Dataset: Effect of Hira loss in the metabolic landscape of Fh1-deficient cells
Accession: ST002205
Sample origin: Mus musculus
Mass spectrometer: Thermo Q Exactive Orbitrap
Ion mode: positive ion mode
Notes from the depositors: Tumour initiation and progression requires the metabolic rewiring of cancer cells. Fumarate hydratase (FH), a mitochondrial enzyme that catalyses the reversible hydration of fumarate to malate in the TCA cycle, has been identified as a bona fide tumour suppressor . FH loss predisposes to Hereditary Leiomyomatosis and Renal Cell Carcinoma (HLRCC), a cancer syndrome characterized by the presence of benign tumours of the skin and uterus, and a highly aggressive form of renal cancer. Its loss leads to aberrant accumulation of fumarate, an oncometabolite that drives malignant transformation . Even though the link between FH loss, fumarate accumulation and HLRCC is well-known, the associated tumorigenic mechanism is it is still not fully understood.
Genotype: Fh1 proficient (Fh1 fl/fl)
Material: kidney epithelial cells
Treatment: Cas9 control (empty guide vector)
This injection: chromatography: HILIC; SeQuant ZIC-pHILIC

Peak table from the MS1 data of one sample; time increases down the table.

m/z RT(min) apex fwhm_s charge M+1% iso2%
409.174 1.74 4.1e5 8 - - -
188.092 1.74 4.0e5 10 - - -
156.081 1.74 3.4e5 7 - - -
475.703 1.74 3.2e5 13 - - -
87.623 1.74 2.6e5 29 - - -
112.076 1.74 2.4e5 12 - - -
212.077 1.76 6.0e5 13 - - -
509.184 1.76 3.1e5 7 - - -
227.139 1.76 2.8e5 9 - - -
791.623 1.76 2.7e5 14 - - -
490.709 1.76 2.4e5 6 - - -
201.087 1.76 2.2e5 5 - - -
257.153 1.78 1.7e6 23 - - -
247.245 1.78 4.9e5 14 - - -
139.050 1.78 4.8e5 25 - - -
167.093 1.78 4.3e5 33 - - -
425.177 1.78 4.1e5 16 - - -
537.165 1.78 3.4e5 8 - - -
775.637 1.78 3.2e5 32 - - -
405.171 1.78 2.9e5 14 - - -
811.665 1.78 2.3e5 10 - - -
315.158 1.80 2.2e6 25 - - -
88.076 1.80 1.4e6 25 - - -
235.080 1.80 6.7e5 25 - - -
799.638 1.80 3.9e5 22 - - -
109.076 1.80 3.1e5 17 - - -
115.095 1.80 3.1e5 14 - - -
126.102 1.80 2.9e5 9 - - -
212.014 1.80 2.4e5 19 - - -
294.154 1.80 2.3e5 6 - - -
121.040 1.80 2.2e5 7 - - -
118.122 1.82 1.2e6 9 - - -
261.144 1.82 1.0e6 14 - - -
323.174 1.82 6.7e5 17 - - -
236.073 1.82 4.0e5 22 - - -
171.076 1.82 3.9e5 13 - - -
132.065 1.82 3.5e5 8 - - -
146.165 1.82 2.9e5 9 - - -
136.087 1.82 2.8e5 10 - - -
784.617 1.82 2.3e5 16 - - -
212.103 1.84 2.2e6 24 - - -
213.094 1.84 1.9e6 28 - - -
250.051 1.84 1.2e6 26 - - -
98.984 1.84 4.8e5 12 - - -
84.620 1.84 4.3e5 8 - - -
270.148 1.84 4.1e5 16 - - -
776.606 1.84 2.4e5 9 - - -
656.251 1.86 9.3e5 19 1 35 20
113.090 1.86 6.1e5 14 - - -
229.154 1.86 4.4e5 10 - - -
205.143 1.86 3.7e5 6 - - -
774.632 1.88 6.6e5 35 - - -
800.649 1.88 3.0e5 25 - - -
316.161 1.88 2.6e5 19 - - -
215.070 1.90 4.5e5 16 - - -
461.138 1.90 3.3e5 16 - - -
376.059 1.90 2.6e5 52 - - -
212.175 1.90 2.5e5 9 - - -
216.066 1.90 2.4e5 6 - - -
208.133 1.90 2.2e5 29 - - -
141.066 1.92 7.2e5 15 - - -
344.034 1.92 4.7e5 30 - - -
262.165 1.92 4.6e5 13 - - -
326.377 1.94 1.8e6 19 1 25 -
511.377 1.94 6.7e5 27 - - -
212.078 1.94 4.7e5 10 - - -
302.305 1.94 4.4e5 23 - - -
275.103 1.94 3.6e5 17 - - -
219.097 1.96 7.1e5 23 - - -
114.055 1.96 5.4e5 12 - - -
305.251 1.96 4.2e5 48 - - -
98.983 1.96 4.0e5 47 - - -
186.132 1.98 4.0e5 19 - - -
253.154 2.00 2.6e5 24 - - -
304.299 2.00 2.6e5 20 - - -
422.326 2.01 2.5e5 14 - - -
332.331 2.07 3.2e5 20 - - -
74.097 2.11 2.3e6 32 - - -
512.380 2.15 2.3e5 31 - - -
212.110 2.17 3.6e5 19 - - -
79.021 2.19 1.8e6 31 - - -
212.081 2.21 3.7e5 14 - - -
250.988 2.23 2.9e5 37 - - -
276.196 2.31 5.0e5 92 - - -
221.169 2.34 2.3e5 21 - - -
188.958 2.38 7.9e5 21 - - -
190.957 2.38 7.0e5 21 - - -
218.211 2.38 4.7e5 15 - - -
214.086 2.40 2.4e5 20 - - -
130.086 2.46 1.5e6 9 - - -
228.196 2.46 2.3e5 33 - - -
414.259 2.48 7.5e5 25 - - -
302.159 2.48 2.4e5 16 - - -
215.070 2.50 1.4e6 8 1 15 -
285.180 2.50 8.6e5 26 1 16 -
195.123 2.50 7.9e5 18 - - -
273.167 2.50 7.3e5 11 - - -
272.258 2.50 5.8e5 12 - - -
684.202 2.50 5.5e5 19 1 62 40
286.201 2.50 5.0e5 30 - - -
332.185 2.50 4.5e5 37 - - -
98.071 2.50 4.0e5 9 - - -
358.233 2.50 3.4e5 13 - - -
224.185 2.50 3.0e5 49 - - -
205.108 2.50 2.5e5 30 - - -
758.220 2.50 2.4e5 78 - - -
257.149 2.52 2.4e6 27 1 13 -
207.124 2.52 1.7e6 21 - - -
86.096 2.52 1.6e6 11 - - -
288.144 2.52 9.8e5 14 1 12 -
610.183 2.52 8.4e5 15 1 58 -
365.206 2.52 7.9e5 47 1 29 -
336.180 2.52 7.7e5 23 - - -
316.175 2.52 5.4e5 15 - - -
701.558 2.52 4.7e5 18 1 53 -
344.227 2.52 4.3e5 20 - - -
300.201 2.52 3.5e5 26 - - -
331.201 2.52 3.4e5 34 - - -
675.542 2.52 3.2e5 14 1 47 -
388.254 2.52 3.1e5 27 - - -
243.149 2.52 3.1e5 30 - - -
338.161 2.52 3.0e5 11 - - -
128.107 2.52 2.9e5 9 - - -
251.175 2.52 2.5e5 21 - - -
256.175 2.52 2.3e5 30 - - -
230.117 2.52 2.3e5 42 - - -
356.279 2.52 2.3e5 12 - - -
536.165 2.54 1.6e6 11 1 44 31
284.197 2.54 1.3e6 6 - - -
123.092 2.54 7.6e5 8 - - -
151.123 2.54 7.2e5 9 - - -
151.032 2.54 7.0e5 8 - - -
384.221 2.54 6.2e5 37 - - -
388.196 2.54 4.8e5 8 - - -
165.102 2.54 3.2e5 19 - - -
229.118 2.54 2.6e5 26 - - -
225.112 2.54 2.5e5 7 - - -
524.371 2.56 2.7e6 5 1 31 -
151.096 2.56 1.4e6 6 - - -
313.175 2.56 1.3e6 16 - - -
244.191 2.56 1.2e6 3 - - -
244.118 2.56 7.0e5 9 - - -
256.165 2.56 6.9e5 7 - - -
240.170 2.56 6.7e5 7 - - -
190.097 2.56 5.8e5 14 - - -
230.140 2.56 4.9e5 21 - - -
168.123 2.56 4.7e5 7 - - -
254.150 2.56 4.6e5 6 - - -
272.149 2.56 4.2e5 13 - - -
270.181 2.56 3.1e5 7 - - -
223.169 2.56 3.0e5 9 - - -
370.186 2.56 2.6e5 20 - - -
480.344 2.56 2.5e5 5 - - -
221.138 2.56 2.3e5 43 - - -
308.196 2.56 2.2e5 52 - - -
208.108 2.56 2.2e5 23 - - -
318.300 2.58 2.2e6 5 - - -
343.295 2.58 2.0e6 5 - - -
232.118 2.58 1.9e6 5 - - -
482.360 2.58 1.5e6 5 - - -
190.090 2.58 1.3e6 6 - - -
226.180 2.58 1.3e6 5 - - -
122.096 2.58 1.2e6 5 - - -
244.133 2.58 1.2e6 5 - - -
231.124 2.58 1.2e6 12 - - -
316.284 2.58 1.0e6 5 - - -
188.093 2.58 1.0e6 3 - - -
260.128 2.58 9.0e5 3 - - -
214.253 2.58 8.2e5 5 - - -
213.113 2.58 7.5e5 8 - - -
231.170 2.58 7.3e5 3 - - -
482.324 2.58 6.8e5 5 - - -
438.297 2.58 6.7e5 5 - - -
251.139 2.58 6.4e5 3 - - -
466.329 2.58 5.6e5 6 - - -
295.165 2.58 5.5e5 5 - - -
404.190 2.58 5.2e5 5 - - -
217.107 2.58 5.1e5 9 - - -
193.134 2.58 5.1e5 21 - - -
180.102 2.58 4.9e5 13 - - -
156.138 2.58 4.6e5 31 - - -
209.128 2.58 4.5e5 5 - - -
211.108 2.58 4.4e5 6 - - -
195.113 2.58 3.9e5 3 - - -
155.118 2.58 3.7e5 7 - - -
110.060 2.58 3.5e5 7 - - -
299.160 2.58 3.3e5 20 - - -
260.149 2.58 3.2e5 10 - - -
149.071 2.58 3.0e5 6 - - -
421.233 2.58 2.8e5 9 - - -
230.248 2.58 2.6e5 9 - - -
151.087 2.58 2.6e5 29 - - -
330.203 2.58 2.5e5 6 - - -
294.133 2.58 2.4e5 26 - - -
331.186 2.58 2.3e5 10 - - -
320.170 2.58 2.2e5 5 - - -
288.253 2.58 2.2e5 13 - - -
165.113 2.60 2.6e6 6 - - -
274.274 2.60 2.4e6 5 - - -
284.294 2.60 2.3e6 5 1 21 -
